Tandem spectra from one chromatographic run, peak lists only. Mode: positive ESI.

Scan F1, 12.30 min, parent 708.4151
699.585 (18) 691.479 (22) 690.663 (19) 673.499 (13) 663.470 (18) 651.046 (15) 648.644 (16) 648.018 (16) 621.459 (100) 578.419 (14) 562.362 (21) 521.371 (19) 463.260 (12) 337.255 (13)

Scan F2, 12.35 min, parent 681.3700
673.281 (8) 663.455 (33) 639.480 (15) 623.422 (13) 622.393 (100) 621.350 (42) 607.444 (9) 593.404 (15) 551.315 (27) 501.478 (11) 500.461 (9) 495.327 (11) 379.230 (8) 363.293 (8)

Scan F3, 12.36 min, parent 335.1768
335.180 (100) 317.267 (5) 289.349 (1) 281.146 (2) 279.124 (23) 277.157 (4) 275.224 (1) 271.193 (7) 249.129 (1) 247.197 (2) 243.209 (11) 223.066 (6) 215.246 (2) 213.245 (2)

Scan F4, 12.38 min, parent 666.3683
621.311 (100) 565.248 (13) 509.186 (38) 453.124 (8) 433.155 (6) 335.178 (10) 279.115 (8) 271.206 (6) 223.052 (4) 215.143 (3)

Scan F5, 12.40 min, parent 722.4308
714.292 (5) 705.518 (100) 704.554 (32) 703.691 (5) 687.564 (14) 664.504 (5) 663.243 (9) 662.461 (10) 661.714 (5) 660.846 (5) 621.592 (8) 607.506 (5) 592.415 (9) 477.697 (6)

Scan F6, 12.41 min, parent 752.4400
735.509 (80) 734.556 (100) 733.774 (31) 722.394 (16) 717.641 (33) 716.841 (25) 694.678 (27) 692.522 (59) 691.539 (16) 622.424 (49) 621.464 (35) 565.318 (16) 482.384 (19) 479.394 (19)

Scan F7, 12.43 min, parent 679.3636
662.601 (79) 661.870 (98) 644.488 (49) 619.598 (42) 605.531 (74) 577.722 (41) 549.447 (54) 500.543 (34) 493.428 (43) 489.479 (51) 475.310 (100) 421.375 (47) 379.327 (71) 193.166 (37)

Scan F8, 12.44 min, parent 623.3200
623.317 (100) 566.253 (2) 435.160 (11) 434.158 (40) 433.154 (26) 378.097 (4) 377.091 (4) 321.030 (2) 296.112 (2) 295.109 (2) 244.997 (4) 189.164 (2) 148.121 (2) 147.117 (5)

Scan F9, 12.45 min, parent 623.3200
567.306 (100) 566.348 (32) 565.374 (4) 511.323 (24) 510.247 (16) 434.200 (5) 337.199 (6) 336.330 (9) 335.195 (5) 273.216 (5) 272.221 (9) 271.243 (6) 242.243 (4) 241.205 (5)

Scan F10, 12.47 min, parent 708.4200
691.471 (75) 690.370 (100) 677.429 (18) 673.429 (30) 672.484 (25) 664.672 (15) 650.389 (40) 648.336 (49) 632.294 (22) 621.437 (40) 620.405 (16) 578.453 (32) 519.315 (15) 390.874 (17)

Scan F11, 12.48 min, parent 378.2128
361.208 (77) 360.283 (100) 343.206 (20) 318.199 (33) 248.176 (36) 157.059 (37) 142.156 (18) 123.158 (22) 115.106 (42) 113.026 (33) 111.108 (24) 101.094 (18) 99.063 (60) 97.121 (46)

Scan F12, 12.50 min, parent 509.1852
491.349 (11) 490.493 (4) 463.255 (2) 454.160 (2) 453.123 (100) 451.210 (3) 449.313 (5) 421.233 (2) 397.123 (7) 379.173 (2) 297.063 (2) 279.140 (9) 223.044 (12)

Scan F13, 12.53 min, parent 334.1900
317.184 (100) 316.175 (77) 306.204 (15) 299.008 (37) 171.192 (26) 169.136 (24) 167.042 (24) 157.178 (27) 149.147 (14) 115.062 (30) 113.058 (28) 109.119 (19) 101.033 (30) 97.048 (25)

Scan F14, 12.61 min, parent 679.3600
662.441 (54) 661.469 (100) 660.655 (23) 643.343 (13) 621.364 (22) 619.546 (29) 618.766 (19) 591.372 (16) 565.375 (19) 549.241 (60) 547.495 (13) 493.353 (13) 479.351 (13) 435.313 (19)

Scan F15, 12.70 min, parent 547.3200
530.405 (47) 529.495 (100) 528.679 (19) 512.375 (12) 511.380 (11) 503.372 (11) 501.506 (8) 489.428 (12) 488.495 (6) 487.236 (19) 459.377 (15) 417.346 (24) 361.274 (7) 295.290 (6)

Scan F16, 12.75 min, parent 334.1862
317.200 (100) 316.229 (58) 274.278 (18) 257.150 (14) 215.206 (17) 171.133 (33) 169.130 (26) 167.041 (13) 157.174 (14) 149.147 (21) 123.134 (13) 115.068 (16) 113.118 (27) 101.111 (32)

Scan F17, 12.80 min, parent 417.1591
399.276 (4) 387.147 (3) 361.749 (3) 361.096 (100) 335.139 (45) 305.024 (19) 279.089 (30) 271.269 (5) 229.055 (8) 223.029 (9) 215.114 (9) 211.037 (4) 165.092 (4) 147.024 (6)

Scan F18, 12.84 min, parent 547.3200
538.551 (6) 530.387 (34) 529.509 (100) 528.688 (23) 515.262 (6) 512.387 (11) 511.488 (8) 503.471 (6) 489.294 (10) 487.281 (18) 459.388 (10) 433.309 (7) 417.271 (23) 295.235 (6)

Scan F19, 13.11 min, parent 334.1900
317.196 (100) 316.313 (64) 299.183 (22) 274.181 (17) 171.064 (30) 169.118 (27) 167.148 (14) 157.131 (11) 149.145 (13) 115.137 (31) 113.110 (21) 109.106 (21) 101.121 (22) 99.107 (12)

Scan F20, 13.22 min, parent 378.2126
378.217 (100) 361.225 (32) 360.264 (41) 343.205 (7) 318.099 (9) 248.197 (10) 157.100 (13) 141.085 (10) 123.128 (8) 115.116 (15) 110.981 (7) 101.090 (10) 99.022 (17) 97.133 (19)

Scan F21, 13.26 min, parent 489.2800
480.842 (85) 472.299 (55) 471.414 (100) 470.738 (19) 454.332 (15) 445.441 (11) 443.413 (18) 431.276 (19) 429.255 (36) 401.254 (15) 377.138 (34) 359.319 (17) 317.195 (16) 283.340 (10)

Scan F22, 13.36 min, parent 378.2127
361.249 (88) 360.395 (100) 343.314 (23) 342.247 (20) 248.078 (33) 157.106 (30) 141.156 (38) 123.090 (27) 115.089 (54) 113.104 (46) 111.147 (34) 101.120 (29) 99.058 (55) 97.052 (66)

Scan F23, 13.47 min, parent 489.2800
480.916 (82) 472.336 (34) 471.390 (100) 470.347 (11) 454.267 (14) 453.382 (15) 445.299 (9) 431.296 (15) 429.198 (22) 401.405 (17) 377.226 (30) 359.249 (13) 335.253 (10) 317.029 (21)

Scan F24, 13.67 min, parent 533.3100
524.962 (46) 516.375 (35) 515.417 (100) 514.580 (14) 498.417 (10) 497.440 (16) 489.450 (8) 487.441 (7) 475.398 (19) 473.283 (28) 459.423 (7) 445.415 (11) 419.169 (8) 403.226 (22)

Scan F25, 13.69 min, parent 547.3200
538.495 (10) 530.379 (43) 529.528 (100) 528.416 (13) 512.400 (11) 511.410 (10) 503.206 (9) 501.353 (6) 489.445 (16) 487.280 (19) 473.354 (6) 470.173 (7) 459.238 (10) 417.183 (28)

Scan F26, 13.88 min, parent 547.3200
538.246 (8) 530.456 (44) 529.500 (100) 528.608 (15) 512.370 (13) 511.613 (11) 503.030 (9) 501.421 (7) 489.268 (16) 487.504 (9) 486.799 (8) 473.312 (6) 459.357 (9) 417.244 (22)

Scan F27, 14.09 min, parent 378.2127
361.122 (100) 360.237 (80) 343.283 (27) 318.210 (32) 248.212 (49) 157.156 (53) 141.135 (33) 123.146 (36) 115.113 (43) 113.066 (52) 111.116 (33) 101.064 (39) 99.090 (46) 97.134 (40)

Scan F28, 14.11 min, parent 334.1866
317.191 (100) 316.182 (85) 299.045 (29) 274.072 (23) 215.264 (15) 171.134 (34) 169.149 (23) 167.213 (13) 157.143 (14) 115.066 (24) 111.078 (15) 109.149 (15) 101.131 (24) 97.027 (30)

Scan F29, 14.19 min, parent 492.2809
483.951 (11) 475.263 (50) 474.426 (100) 473.376 (40) 457.373 (17) 456.469 (7) 447.482 (10) 432.340 (13) 404.319 (6) 362.182 (23) 270.318 (6) 157.044 (10) 123.092 (11) 111.124 (7)

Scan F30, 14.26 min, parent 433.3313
433.329 (100) 416.272 (43) 415.272 (50) 373.231 (6) 345.162 (6) 321.010 (9) 307.222 (29) 293.124 (40) 289.123 (63) 275.088 (78) 148.998 (8) 141.106 (59) 127.080 (62) 85.082 (36)

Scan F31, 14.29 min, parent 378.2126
361.142 (89) 360.221 (100) 343.150 (27) 290.195 (23) 248.164 (38) 157.118 (47) 141.160 (38) 139.010 (24) 123.064 (32) 115.017 (63) 113.153 (43) 111.088 (27) 99.001 (45) 97.124 (53)

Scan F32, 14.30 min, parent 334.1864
317.243 (100) 316.229 (67) 299.220 (19) 274.250 (18) 171.078 (19) 169.154 (31) 167.132 (20) 157.150 (28) 149.142 (22) 123.138 (15) 115.138 (31) 113.081 (27) 111.103 (23) 97.125 (24)

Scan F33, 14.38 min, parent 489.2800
480.751 (72) 472.272 (44) 471.356 (100) 470.675 (16) 454.413 (10) 453.444 (15) 445.122 (15) 431.326 (16) 429.366 (18) 401.165 (13) 377.138 (25) 328.265 (43) 327.288 (17) 316.997 (16)

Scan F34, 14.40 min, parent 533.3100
525.462 (17) 524.824 (76) 521.976 (11) 516.365 (56) 515.445 (100) 514.571 (18) 498.431 (16) 497.459 (16) 475.264 (33) 473.220 (34) 457.313 (11) 445.359 (15) 403.232 (37) 255.232 (10)

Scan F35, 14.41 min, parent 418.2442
402.251 (28) 401.286 (100) 373.184 (12) 363.154 (19) 361.276 (12) 359.332 (15) 331.315 (10) 293.161 (32) 289.124 (10) 275.069 (100) 261.160 (10) 148.971 (25) 127.079 (75) 123.144 (10)

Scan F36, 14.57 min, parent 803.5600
786.551 (74) 785.660 (27) 784.554 (5) 730.513 (13) 729.679 (5) 673.372 (3) 562.246 (3) 561.354 (4) 560.490 (2) 221.132 (19) 220.133 (78) 219.146 (100) 204.094 (4) 203.103 (6)

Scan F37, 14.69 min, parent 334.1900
317.200 (100) 316.255 (65) 299.204 (17) 274.241 (18) 215.198 (15) 171.158 (23) 169.186 (29) 157.061 (18) 149.112 (9) 115.100 (19) 113.064 (28) 109.135 (12) 99.122 (14) 97.066 (23)

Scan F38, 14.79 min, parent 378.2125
361.244 (88) 360.352 (100) 343.316 (21) 248.190 (44) 157.118 (43) 142.167 (25) 141.079 (34) 123.133 (41) 115.079 (49) 113.088 (28) 111.121 (29) 101.111 (19) 99.115 (60) 97.088 (43)

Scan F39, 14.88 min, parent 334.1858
317.283 (100) 316.300 (65) 299.221 (12) 215.218 (29) 171.111 (19) 169.110 (17) 166.918 (24) 157.199 (18) 149.139 (19) 115.157 (28) 113.123 (23) 111.143 (16) 109.094 (15) 101.097 (25)

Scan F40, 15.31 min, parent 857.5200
839.606 (7) 727.568 (3) 615.551 (6) 601.430 (4) 597.534 (97) 595.247 (2) 575.510 (40) 283.009 (100) 264.947 (4)

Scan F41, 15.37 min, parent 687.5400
670.614 (3) 669.632 (15) 557.375 (3) 184.085 (100)

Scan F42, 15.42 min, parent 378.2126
361.169 (100) 360.246 (93) 342.360 (18) 311.247 (19) 248.180 (46) 157.048 (38) 141.061 (27) 123.159 (17) 115.118 (45) 113.129 (27) 111.142 (26) 101.048 (15) 99.134 (60) 95.106 (16)

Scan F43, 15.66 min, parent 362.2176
362.220 (100) 345.273 (92) 344.277 (33) 327.188 (5) 299.293 (5) 287.221 (5) 232.191 (7) 157.020 (10) 123.021 (5) 115.131 (6) 113.079 (15) 111.117 (5) 99.051 (14) 97.131 (10)

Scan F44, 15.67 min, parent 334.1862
317.257 (100) 316.290 (75) 299.239 (18) 274.290 (21) 186.872 (18) 171.201 (32) 169.167 (24) 167.164 (17) 157.199 (16) 149.163 (15) 115.150 (14) 113.080 (20) 101.122 (23) 97.129 (30)

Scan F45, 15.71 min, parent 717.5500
700.617 (6) 699.641 (30) 698.940 (3) 682.441 (2) 673.498 (2) 657.399 (4) 643.471 (3) 629.521 (2) 593.472 (10) 587.413 (4) 184.062 (100)

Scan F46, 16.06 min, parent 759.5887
759.580 (100) 742.567 (11) 741.589 (26) 729.691 (14) 724.633 (6) 701.566 (11) 700.533 (28) 699.489 (13) 629.477 (12) 619.613 (12) 618.829 (14) 504.112 (6) 281.066 (10) 184.088 (10)

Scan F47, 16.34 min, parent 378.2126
361.296 (73) 360.195 (100) 318.267 (24) 248.226 (29) 157.017 (33) 141.148 (20) 123.143 (28) 115.075 (50) 113.149 (34) 111.080 (20) 101.134 (24) 99.130 (47) 97.125 (31) 95.134 (17)

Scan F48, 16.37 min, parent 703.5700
685.560 (10) 684.572 (6) 186.015 (8) 185.044 (24) 184.035 (100)

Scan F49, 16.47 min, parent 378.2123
361.198 (82) 360.354 (100) 359.705 (41) 343.264 (22) 248.222 (38) 157.154 (39) 141.149 (41) 137.181 (26) 123.147 (37) 115.114 (50) 113.054 (49) 111.097 (28) 99.048 (56) 97.087 (52)

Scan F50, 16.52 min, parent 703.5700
685.704 (12) 684.667 (6) 186.089 (10) 185.080 (26) 184.084 (100)

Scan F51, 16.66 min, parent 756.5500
186.081 (6) 185.024 (22) 184.038 (100)

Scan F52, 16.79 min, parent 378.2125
361.173 (61) 360.211 (100) 343.014 (19) 332.250 (13) 321.248 (8) 318.211 (22) 248.072 (29) 231.252 (10) 171.223 (9) 157.068 (20) 140.979 (29) 139.151 (10) 113.126 (21) 99.098 (37)

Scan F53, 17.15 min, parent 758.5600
186.095 (4) 185.046 (22) 184.081 (100)

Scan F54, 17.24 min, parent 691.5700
186.078 (11) 185.077 (27) 184.073 (100) 125.000 (3)

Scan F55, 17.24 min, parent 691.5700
673.578 (13) 672.554 (4) 186.042 (14) 185.034 (31) 184.036 (100)

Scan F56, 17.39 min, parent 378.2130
361.271 (99) 360.285 (100) 343.193 (20) 318.148 (33) 248.160 (75) 157.142 (30) 141.131 (26) 123.081 (51) 115.130 (57) 113.137 (37) 111.035 (37) 109.126 (18) 101.141 (35) 99.030 (90)

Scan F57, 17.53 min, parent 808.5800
186.047 (3) 185.076 (18) 184.100 (100)

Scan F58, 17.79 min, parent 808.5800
749.568 (12) 748.583 (34) 747.573 (7) 624.577 (3) 186.040 (3) 185.025 (18) 184.052 (100)

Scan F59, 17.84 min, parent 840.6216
823.578 (8) 822.671 (10) 810.547 (7) 808.602 (12) 805.629 (7) 782.672 (100) 781.707 (48) 780.913 (22) 710.559 (8) 657.563 (6) 655.547 (9) 560.387 (12) 556.331 (7) 502.334 (16)

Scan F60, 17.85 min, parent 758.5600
186.022 (8) 185.056 (24) 184.046 (100)

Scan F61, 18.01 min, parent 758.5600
186.055 (9) 185.076 (25) 184.100 (100)

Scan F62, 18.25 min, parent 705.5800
186.078 (11) 185.077 (29) 184.074 (100) 125.000 (2)

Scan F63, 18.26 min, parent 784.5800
186.075 (2) 185.043 (16) 184.056 (100)

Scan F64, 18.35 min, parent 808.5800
186.051 (3) 185.061 (17) 184.061 (100)

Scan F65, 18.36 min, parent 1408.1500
888.698 (18) 887.721 (88) 886.762 (65) 718.701 (5) 717.709 (4) 705.628 (18) 704.652 (100) 703.719 (89) 686.644 (3) 685.653 (2)

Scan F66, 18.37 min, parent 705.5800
186.078 (10) 185.077 (25) 184.073 (100) 125.000 (3)

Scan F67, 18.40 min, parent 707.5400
689.705 (3) 187.134 (4) 186.067 (12) 185.136 (20) 184.034 (100)

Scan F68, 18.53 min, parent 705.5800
186.078 (11) 185.077 (25) 184.073 (100) 125.000 (4)

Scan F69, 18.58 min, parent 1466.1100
1407.136 (5) 917.672 (4) 916.688 (7) 915.729 (3) 748.642 (8) 747.659 (17) 746.626 (10) 734.596 (47) 733.649 (100) 732.664 (68)

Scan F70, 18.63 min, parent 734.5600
186.061 (10) 185.082 (27) 184.080 (100)

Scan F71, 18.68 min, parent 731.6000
713.692 (19) 186.123 (12) 185.083 (27) 184.024 (100)

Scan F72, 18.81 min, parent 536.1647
415.037 (35) 359.029 (11) 344.977 (24) 341.018 (15) 326.966 (16) 299.062 (74) 281.051 (100) 239.095 (4) 225.043 (5) 223.064 (11) 221.085 (14) 167.056 (8) 149.045 (60) 147.066 (17)

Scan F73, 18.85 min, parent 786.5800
645.486 (7) 623.504 (2) 187.081 (7) 186.078 (37) 185.077 (40) 184.074 (100) 164.009 (2) 125.000 (4)

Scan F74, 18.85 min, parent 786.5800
743.566 (37) 663.598 (3) 645.544 (31) 187.172 (6) 186.056 (35) 185.049 (39) 184.039 (100)

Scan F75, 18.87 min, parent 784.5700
186.080 (3) 185.027 (18) 184.044 (100)

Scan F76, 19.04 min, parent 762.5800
187.081 (11) 186.078 (47) 185.077 (44) 184.074 (100) 125.000 (4)

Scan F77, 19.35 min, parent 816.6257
786.698 (2) 758.593 (27) 757.447 (10) 687.857 (2) 676.633 (3) 675.748 (16) 674.993 (19) 550.411 (12) 526.476 (3) 505.323 (3) 504.466 (9) 503.575 (4) 502.320 (7) 184.046 (100)

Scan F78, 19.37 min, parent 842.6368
805.071 (4) 783.496 (14) 659.501 (100) 652.265 (4) 637.520 (16) 585.285 (5) 521.394 (5) 495.276 (5) 307.051 (5) 291.353 (5) 273.791 (5) 224.795 (4) 184.074 (43) 146.982 (37)

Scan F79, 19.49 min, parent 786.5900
186.150 (3) 185.037 (17) 184.073 (100)

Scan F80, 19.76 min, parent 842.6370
784.635 (100) 783.577 (47) 782.718 (8) 701.695 (3) 659.663 (2) 184.162 (8)

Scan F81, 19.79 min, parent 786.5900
743.566 (3) 186.128 (4) 185.076 (20) 184.075 (100)

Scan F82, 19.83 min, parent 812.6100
186.050 (2) 185.041 (16) 184.062 (100)

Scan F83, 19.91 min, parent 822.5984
763.537 (84) 762.846 (6) 639.620 (4) 184.062 (100)

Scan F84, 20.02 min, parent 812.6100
769.526 (3) 753.548 (6) 752.552 (10) 186.068 (3) 185.039 (19) 184.069 (100)

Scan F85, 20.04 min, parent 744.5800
603.608 (2) 504.322 (3) 503.337 (5) 502.339 (3) 186.030 (6) 185.036 (22) 184.068 (100)

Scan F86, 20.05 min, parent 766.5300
707.492 (17) 706.488 (30) 705.483 (2) 625.519 (83) 583.500 (2) 582.494 (5) 560.512 (4) 341.306 (16) 313.274 (2) 280.272 (2) 184.074 (100) 146.982 (16) 131.086 (2) 95.085 (2)

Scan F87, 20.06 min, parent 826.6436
809.669 (8) 808.847 (19) 806.522 (11) 796.897 (15) 792.284 (8) 790.657 (8) 768.705 (88) 767.587 (100) 766.631 (23) 765.699 (10) 643.569 (19) 464.382 (19) 462.551 (10) 184.027 (20)

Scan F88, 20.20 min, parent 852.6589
843.630 (11) 835.469 (16) 817.775 (16) 816.714 (13) 795.671 (12) 794.652 (97) 793.643 (100) 792.583 (56) 735.636 (33) 735.003 (11) 490.489 (19) 478.469 (22) 420.269 (12) 257.225 (10)

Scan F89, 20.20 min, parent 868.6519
813.596 (8) 616.018 (6) 490.362 (18) 464.353 (9) 426.486 (5) 378.965 (6) 274.840 (6) 245.294 (7) 213.827 (7) 184.074 (100)

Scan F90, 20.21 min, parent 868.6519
850.735 (3) 833.082 (3) 819.719 (3) 818.498 (4) 816.899 (2) 810.684 (100) 809.674 (14) 808.672 (5) 807.717 (3) 612.488 (2) 490.313 (5) 488.481 (2) 464.431 (2)

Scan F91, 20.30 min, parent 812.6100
186.042 (3) 185.032 (20) 184.060 (100)

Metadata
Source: Homo sapiens
Instrument: LTQ Velos ETD
Sample: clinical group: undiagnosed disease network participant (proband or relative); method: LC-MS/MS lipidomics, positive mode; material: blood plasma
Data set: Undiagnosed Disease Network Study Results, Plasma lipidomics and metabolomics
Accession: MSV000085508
